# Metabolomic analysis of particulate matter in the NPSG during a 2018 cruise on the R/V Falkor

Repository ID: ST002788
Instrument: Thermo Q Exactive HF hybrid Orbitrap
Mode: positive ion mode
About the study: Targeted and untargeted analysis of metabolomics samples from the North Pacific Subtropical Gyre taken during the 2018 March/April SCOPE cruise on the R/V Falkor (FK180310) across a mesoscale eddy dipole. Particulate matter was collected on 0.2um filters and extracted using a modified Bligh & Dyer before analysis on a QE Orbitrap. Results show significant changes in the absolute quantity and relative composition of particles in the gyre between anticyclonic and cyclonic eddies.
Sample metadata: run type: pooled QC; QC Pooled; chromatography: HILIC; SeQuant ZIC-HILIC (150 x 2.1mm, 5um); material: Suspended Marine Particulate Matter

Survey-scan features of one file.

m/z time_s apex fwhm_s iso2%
390.249 979 3.7e4 6 -
270.012 986 8.7e4 274 -
119.069 988 4.6e4 281 -
269.011 989 2.7e5 356 -
314.002 989 1.4e5 346 -
115.087 989 7.0e4 120 -
182.078 990 6.7e4 369 -
280.176 990 3.9e4 38 -
207.102 991 4.0e4 7 -
311.185 991 4.0e4 99 -
231.123 991 3.8e4 41 -
277.199 992 3.8e4 30 -
240.022 993 1.6e5 263 -
177.091 993 4.4e4 101 -
338.218 993 4.0e4 44 -
143.107 994 4.0e4 186 -
341.196 994 3.8e4 27 -
179.143 995 4.0e4 111 -
95.050 996 9.0e4 62 -
245.139 996 4.2e4 123 -
126.041 1000 2.1e5 373 -
267.977 1000 4.3e4 111 -
173.117 1000 4.0e4 93 -
152.128 1000 3.8e4 16 -
114.111 1001 3.8e4 62 -
251.128 1002 4.0e4 31 -
163.133 1002 3.9e4 16 -
408.259 1002 3.8e4 26 -
238.115 1003 4.7e4 27 -
163.112 1006 3.9e4 176 -
242.020 1007 4.8e4 216 -
98.995 1008 8.1e4 277 -
143.067 1008 4.0e4 18 -
224.979 1009 1.5e5 4 -
269.175 1009 5.2e4 64 -
241.155 1009 4.6e4 142 -
274.274 1009 4.2e4 124 -
113.097 1009 4.2e4 38 -
137.060 1009 4.0e4 53 -
130.098 1013 4.1e4 29 -
165.064 1014 9.0e4 47 -
177.055 1015 4.2e4 46 -
142.002 1016 1.1e5 319 -
167.071 1016 5.6e4 43 -
83.015 1017 3.3e5 385 -
313.144 1019 4.4e4 168 -
83.039 1020 4.4e4 14 -
127.112 1021 4.3e4 140 -
436.254 1021 3.9e4 51 -
105.954 1022 4.3e4 259 -
246.134 1022 3.9e4 60 -
104.908 1023 5.0e4 196 -
91.030 1023 3.7e4 13 -
241.019 1024 1.6e5 279 -
264.181 1028 3.9e4 14 -
177.091 1028 3.8e4 88 -
156.983 1029 9.5e4 200 -
216.006 1030 6.5e4 162 -
130.967 1030 5.4e4 379 -
352.980 1030 4.8e4 209 -
136.076 1030 3.7e4 76 -
142.048 1031 4.6e4 77 -
241.004 1032 4.1e4 79 -
308.207 1033 4.3e4 74 -
273.133 1034 4.1e4 43 -
256.264 1034 4.4e4 166 -
315.180 1035 3.7e4 16 -
229.107 1038 4.3e4 25 -
249.185 1038 3.9e4 102 -
408.259 1040 4.4e4 35 -
152.128 1040 3.7e4 18 -
257.933 1041 5.1e4 19 -
308.207 1041 4.5e4 25 -
498.951 1041 4.1e4 9 -
196.133 1041 3.9e4 21 -
360.238 1041 3.7e4 15 -
271.008 1042 8.2e4 350 -
209.154 1042 4.1e4 27 -
228.123 1042 4.1e4 104 -
232.119 1042 3.9e4 82 -
437.997 1043 4.3e4 147 -
166.098 1043 4.1e4 146 -
364.197 1043 4.0e4 64 -
287.149 1043 3.9e4 8 -
418.244 1043 3.7e4 8 -
341.196 1044 4.1e4 62 -
83.018 1048 7.2e4 136 -
98.069 1048 4.6e4 139 -
315.180 1050 3.9e4 6 -
266.160 1050 3.8e4 36 -
352.197 1052 4.7e4 123 -
137.060 1053 4.2e4 12 -
267.977 1053 3.9e4 26 -
143.030 1054 1.5e5 312 -
308.991 1054 3.9e4 70 -
253.180 1064 3.9e4 11 -
318.112 1065 4.1e4 209 -
394.244 1067 4.0e4 101 -
187.144 1067 4.0e4 54 -
147.117 1067 3.7e4 83 -
